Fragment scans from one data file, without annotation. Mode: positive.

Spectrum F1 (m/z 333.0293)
intense at m/z 194.9401, 246.9917, 248.9713, 70.0944, 195.9900, 265.9388, 98.9839.
moderate at m/z 195.0860, 194.9767, 251.9565, 52.0632, 67.0871, 67.0548.

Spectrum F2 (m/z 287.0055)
intense at m/z 139.0056, 194.9402, 129.0103, 174.9620, 200.9686.
moderate at m/z 190.9845, 75.0227, 195.0866, 195.9922, 192.9641, 194.9766, 110.9994.
faint at m/z 217.0008, 214.0003, 143.1762.

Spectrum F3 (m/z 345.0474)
intense at m/z 190.9849, 192.9642, 217.0003, 214.9844, 184.9924, 194.9406, 259.0104, 116.9661, 172.9738, 142.9818.
moderate at m/z 174.9532, 80.9450, 69.0334, 195.9903, 70.1012, 195.0871, 240.9996, 232.9938, 211.0085.
faint at m/z 194.9768.

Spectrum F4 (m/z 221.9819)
intense at m/z 155.0016, 115.9697, 114.9703, 194.9403, 195.0864, 195.9917.
moderate at m/z 78.9496, 194.9763, 159.0632, 196.0317, 213.9999, 195.1018, 195.9128, 149.0220, 91.0337, 194.1614, 138.9855, 153.0474.

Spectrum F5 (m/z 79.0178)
intense at m/z 60.9867, 69.8469.
moderate at m/z 56.9651, 69.8135.
faint at m/z 77.0126, 55.6244, 60.8009, 75.0971, 77.0386.

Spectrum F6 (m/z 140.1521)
intense at m/z 80.9449, 116.9659, 98.9556.
moderate at m/z 69.9540, 62.0454, 74.9930.

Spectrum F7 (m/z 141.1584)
intense at m/z 70.0094, 113.9640, 56.9425, 97.9688.
moderate at m/z 74.0687, 69.0371.
faint at m/z 59.0298, 72.0832, 72.9374.

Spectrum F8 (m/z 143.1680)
intense at m/z 116.9717, 69.9282, 69.9549, 117.9796.
moderate at m/z 51.9302, 82.9276, 122.9870.

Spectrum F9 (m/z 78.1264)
intense at m/z 78.1264, 69.6585, 58.0702, 69.8720.
moderate at m/z 71.6180.
faint at m/z 51.5351, 50.0006, 65.1844.

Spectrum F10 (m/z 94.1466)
intense at m/z 62.0890, 61.0827.
moderate at m/z 60.0750, 53.9395, 67.0544, 77.1106.
faint at m/z 71.0555.

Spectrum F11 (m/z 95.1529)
intense at m/z 62.0888, 60.0747.
moderate at m/z 79.0416.

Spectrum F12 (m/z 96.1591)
intense at m/z 55.9347, 62.0889.
moderate at m/z 56.9426, 79.0418, 72.9373, 63.0924.
faint at m/z 60.0749, 78.9498.
